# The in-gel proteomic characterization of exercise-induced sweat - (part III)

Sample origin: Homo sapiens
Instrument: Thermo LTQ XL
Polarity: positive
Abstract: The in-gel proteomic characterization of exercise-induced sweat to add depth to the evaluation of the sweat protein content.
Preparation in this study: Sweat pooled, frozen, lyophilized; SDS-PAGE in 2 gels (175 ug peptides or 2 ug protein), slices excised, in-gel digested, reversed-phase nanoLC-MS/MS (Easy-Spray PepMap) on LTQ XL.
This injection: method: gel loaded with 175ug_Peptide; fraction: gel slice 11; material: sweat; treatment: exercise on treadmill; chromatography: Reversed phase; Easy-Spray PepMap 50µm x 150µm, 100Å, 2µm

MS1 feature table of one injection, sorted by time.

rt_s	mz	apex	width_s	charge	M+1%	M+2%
498	736.822	1.1e3	89	-	-	-
498	586.857	8.3e2	80	-	-	-
498	460.870	7.9e2	71	-	-	-
498	358.877	7.8e2	80	-	-	-
498	520.830	7.8e2	80	-	-	-
498	937.758	7.3e2	80	-	-	-
498	870.791	7.2e2	89	-	-	-
498	480.843	6.8e2	89	-	-	-
498	633.840	6.5e2	71	-	-	-
498	466.855	6.4e2	61	-	-	-
498	511.828	6.4e2	61	-	-	-
498	414.906	6.0e2	52	-	-	-
498	364.889	5.9e2	80	-	-	-
498	617.811	5.5e2	61	-	-	-
498	480.861	5.0e2	71	-	-	-
498	642.811	4.9e2	61	-	-	-
498	383.919	4.3e2	80	-	-	-
507	572.866	5.3e3	99	-	-	-
507	723.805	4.6e3	99	1	29	-
507	587.855	3.6e3	89	1	18	-
507	712.820	3.5e3	89	-	-	-
507	587.830	3.4e3	89	-	-	-
507	399.875	3.4e3	99	-	-	-
507	588.838	3.4e3	89	-	-	-
507	469.866	2.7e3	99	-	-	-
507	825.805	2.3e3	89	-	-	-
507	376.887	2.2e3	99	-	-	-
507	602.795	2.0e3	99	-	-	-
507	487.823	2.0e3	99	-	-	-
507	850.785	1.6e3	61	-	-	-
507	848.795	1.6e3	108	-	-	-
507	603.803	1.5e3	99	1	52	-
507	730.784	1.2e3	87	-	-	-
507	513.813	1.2e3	80	-	-	-
507	614.841	1.2e3	108	-	-	-
507	452.863	1.2e3	72	-	-	-
507	620.807	1.1e3	89	-	-	-
507	428.890	1.0e3	87	-	-	-
507	394.302	9.7e2	161	-	-	-
507	742.746	8.9e2	80	-	-	-
507	984.770	8.0e2	53	-	-	-
507	722.775	7.9e2	108	-	-	-
507	1098.757	7.1e2	34	-	-	-
507	713.793	7.0e2	52	-	-	-
507	465.923	6.7e2	57	-	-	-
507	741.846	6.1e2	99	-	-	-
507	683.819	6.1e2	62	-	-	-
507	447.881	5.6e2	153	-	-	-
507	493.870	5.5e2	61	-	-	-
507	687.835	5.3e2	57	-	-	-
507	643.795	5.0e2	52	-	-	-
507	628.857	4.9e2	62	-	-	-
507	682.815	4.0e2	48	-	-	-
517	416.901	6.4e3	99	-	-	-
517	566.889	6.2e3	89	1	9	-
517	690.830	6.1e3	99	-	-	-
517	557.832	5.7e3	99	-	-	-
517	569.825	3.2e3	99	-	-	-
517	464.872	3.1e3	89	-	-	-
517	441.924	2.9e3	89	-	-	-
517	665.808	2.8e3	99	1	17	-
517	859.781	2.8e3	99	-	-	-
517	411.946	2.4e3	90	-	-	-
517	446.868	1.8e3	99	-	-	-
517	547.843	1.8e3	89	-	-	-
517	968.798	1.5e3	80	-	-	-
517	461.849	1.5e3	89	-	-	-
517	417.885	1.4e3	89	-	-	-
517	730.806	1.3e3	123	-	-	-
517	897.734	1.2e3	71	-	-	-
517	429.951	1.2e3	71	-	-	-
517	533.854	1.1e3	89	-	-	-
517	575.795	1.0e3	61	-	-	-
517	767.788	1.0e3	71	-	-	-
517	498.848	9.7e2	80	-	-	-
517	465.842	9.1e2	108	-	-	-
517	883.804	9.1e2	80	-	-	-
517	530.894	8.4e2	99	-	-	-
517	609.811	7.9e2	62	-	-	-
517	543.944	7.9e2	61	-	-	-
517	459.868	7.7e2	71	-	-	-
517	755.744	7.3e2	71	-	-	-
517	576.825	7.1e2	33	-	-	-
517	724.824	7.1e2	80	-	-	-
517	473.843	7.0e2	53	-	-	-
517	986.760	6.9e2	80	-	-	-
517	753.825	6.8e2	99	-	-	-
517	886.742	6.7e2	143	-	-	-
517	1027.694	6.5e2	71	-	-	-
517	703.760	5.7e2	71	-	-	-
522	826.806	4.2e3	89	-	-	-
522	470.874	2.6e3	99	-	-	-
522	581.891	2.0e3	99	-	-	-
522	548.899	1.7e3	89	-	-	-
522	615.830	1.6e3	89	-	-	-
522	380.884	9.3e2	80	-	-	-
522	995.757	9.0e2	80	-	-	-
522	546.859	9.0e2	80	-	-	-
522	426.952	8.5e2	117	-	-	-
522	712.802	8.2e2	112	-	-	-
522	1004.704	6.9e2	71	-	-	-
522	395.849	6.6e2	71	-	-	-
522	455.877	6.4e2	114	-	-	-
531	388.872	1.4e3	61	-	-	-
531	671.765	1.3e3	66	-	-	-
531	433.850	9.6e2	89	-	-	-
531	832.764	8.6e2	42	-	-	-
531	585.798	7.7e2	99	-	-	-
531	469.889	7.4e2	71	-	-	-
531	623.797	5.8e2	61	-	-	-
531	720.766	4.8e2	61	-	-	-
540	559.811	6.7e3	57	1	30	-
540	566.829	3.6e3	74	-	-	-
540	446.826	3.4e3	57	-	-	-
540	436.871	2.7e3	57	1	28	36
540	570.820	2.3e3	43	-	-	-
540	571.805	2.0e3	51	-	-	-
540	458.820	2.0e3	57	-	-	-
540	400.876	1.8e3	46	-	-	-
540	576.785	1.7e3	36	-	-	-
540	705.742	1.6e3	36	-	-	-
540	427.814	1.5e3	46	-	-	-
540	586.793	1.4e3	51	-	-	-
540	489.803	1.3e3	43	-	-	-
540	702.804	1.3e3	51	-	-	-
540	582.801	1.3e3	66	-	-	-
540	825.744	1.3e3	51	-	-	-
540	470.829	1.2e3	46	-	-	-
540	660.816	1.2e3	59	-	-	-
540	695.786	1.2e3	65	-	-	-
540	744.727	1.0e3	46	-	-	-
540	530.858	9.9e2	51	-	-	-
540	696.787	9.9e2	57	-	-	-
540	441.847	9.9e2	46	-	-	-
540	448.865	9.6e2	131	-	-	-
540	394.883	9.4e2	57	-	-	-
540	712.760	9.3e2	51	-	-	-
540	578.823	9.2e2	65	-	-	-
540	542.852	9.2e2	43	-	-	-
540	451.873	9.0e2	123	-	-	-
540	544.945	7.8e2	43	-	-	-
540	572.846	7.7e2	51	-	-	-
540	387.824	7.7e2	65	-	-	-
540	553.800	7.4e2	46	-	-	-
540	715.774	6.0e2	46	-	-	-
540	594.795	5.9e2	43	-	-	-
540	466.826	5.7e2	137	-	-	-
540	563.789	5.4e2	51	-	-	-
540	677.781	5.4e2	91	-	-	-
549	418.881	4.9e3	51	-	-	-
549	435.907	4.8e3	51	-	-	-
549	403.856	3.8e3	38	-	-	-
549	429.793	3.7e3	38	-	-	-
549	405.831	3.6e3	57	-	-	-
549	419.882	3.5e3	38	-	-	-
549	413.926	3.3e3	51	1	34	-
549	689.769	3.2e3	57	-	-	-
549	414.828	2.6e3	46	-	-	-
549	454.834	2.5e3	51	-	-	-
549	436.810	1.9e3	38	-	-	-
549	389.806	1.9e3	38	-	-	-
549	442.847	1.8e3	51	-	-	-
549	541.806	1.8e3	51	-	-	-
549	608.752	1.7e3	57	-	-	-
549	430.952	1.7e3	46	-	-	-
549	379.895	1.5e3	38	-	-	-
549	411.788	1.5e3	34	-	-	-
549	408.872	1.2e3	51	-	-	-
549	565.865	1.1e3	51	-	-	-
549	584.791	1.1e3	149	-	-	-
549	387.864	7.1e2	162	-	-	-
549	351.882	6.7e2	51	-	-	-
549	566.849	6.4e2	34	-	-	-
549	535.789	6.2e2	74	-	-	-
549	475.823	5.6e2	38	-	-	-
549	463.829	4.9e2	46	-	-	-
549	591.871	4.8e2	36	-	-	-
559	565.768	1.0e3	38	-	-	-
559	481.901	9.7e2	93	-	-	-
559	725.821	5.9e2	103	-	-	-
559	579.798	4.3e2	74	-	-	-
568	486.801	2.0e3	32	-	-	-
568	379.857	6.5e2	50	-	-	-
568	476.004	4.3e2	110	-	-	-
574	563.075	7.2e2	315	-	-	-
574	415.940	4.2e2	45	-	-	-
582	357.073	8.0e2	31	-	-	-
582	366.885	6.2e2	101	-	-	-
582	515.829	3.9e2	72	-	-	-
591	384.896	7.2e2	113	-	-	-
591	459.917	5.1e2	101	-	-	-
591	360.906	4.5e2	48	-	-	-
591	361.032	4.3e2	119	-	-	-
599	373.884	1.9e3	127	-	-	-
599	767.790	8.3e2	95	-	-	-
599	365.904	6.8e2	68	-	-	-
599	774.807	6.6e2	77	-	-	-
599	437.872	5.5e2	39	-	-	-
599	525.939	5.5e2	49	-	-	-
599	796.772	5.3e2	39	-	-	-
